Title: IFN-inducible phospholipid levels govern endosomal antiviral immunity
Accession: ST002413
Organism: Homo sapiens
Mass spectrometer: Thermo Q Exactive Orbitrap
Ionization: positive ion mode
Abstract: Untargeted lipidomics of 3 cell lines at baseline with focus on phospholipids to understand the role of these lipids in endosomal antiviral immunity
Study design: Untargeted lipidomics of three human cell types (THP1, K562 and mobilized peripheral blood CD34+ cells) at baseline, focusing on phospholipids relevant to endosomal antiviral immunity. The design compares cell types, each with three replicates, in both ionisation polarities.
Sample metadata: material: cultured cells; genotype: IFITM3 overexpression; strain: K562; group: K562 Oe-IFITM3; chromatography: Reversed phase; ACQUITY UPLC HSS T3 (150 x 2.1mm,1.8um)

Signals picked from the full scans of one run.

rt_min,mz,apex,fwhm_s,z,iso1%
6.32,480.3088,4.3e4,4,1,34
6.32,155.1477,2.3e4,126,-,-
6.32,892.6564,1.7e4,4,-,-
6.32,141.1331,1.6e4,31,-,-
6.32,222.2198,6.1e3,11,-,-
6.32,341.3052,1.4e4,71,-,-
6.32,232.1448,7.0e3,24,-,-
6.32,164.1436,6.2e3,16,-,-
6.35,544.3379,2.5e4,4,-,-
6.35,127.1279,1.2e4,11,-,-
6.35,360.3625,8.4e3,6,-,-
6.35,169.1641,7.2e3,9,-,-
6.35,254.2479,6.4e3,9,-,-
6.35,848.6305,3.1e4,5,1,45
6.35,433.3321,1.5e4,4,-,-
6.35,231.1858,8.2e3,26,-,-
6.35,263.2372,6.7e3,9,-,-
6.38,251.0469,3.4e4,14,-,-
6.38,487.3608,3.0e4,11,1,32
6.38,127.1269,2.0e4,19,-,-
6.38,421.2252,1.1e4,11,-,-
6.38,450.2768,9.5e3,10,-,-
6.38,132.1219,8.4e3,18,-,-
6.38,166.1228,7.6e3,20,-,-
6.38,151.1232,7.5e3,16,-,-
6.38,204.9399,6.3e3,9,-,-
6.38,319.2845,4.7e4,4,-,-
6.38,128.9537,4.4e4,262,-,-
6.38,377.3375,3.8e4,4,-,-
6.38,336.3110,3.0e4,4,-,-
6.38,384.3585,1.2e4,22,-,-
6.38,150.1278,9.4e3,163,-,-
6.38,762.5275,9.3e3,89,-,-
6.38,183.1494,7.8e3,27,-,-
6.38,285.2255,7.6e3,46,-,-
6.38,182.1654,6.8e3,18,-,-
6.38,156.1021,6.8e3,12,-,-
6.41,132.1332,2.7e4,18,-,-
6.41,485.1128,2.7e4,4,-,-
6.41,503.3348,1.4e4,14,-,-
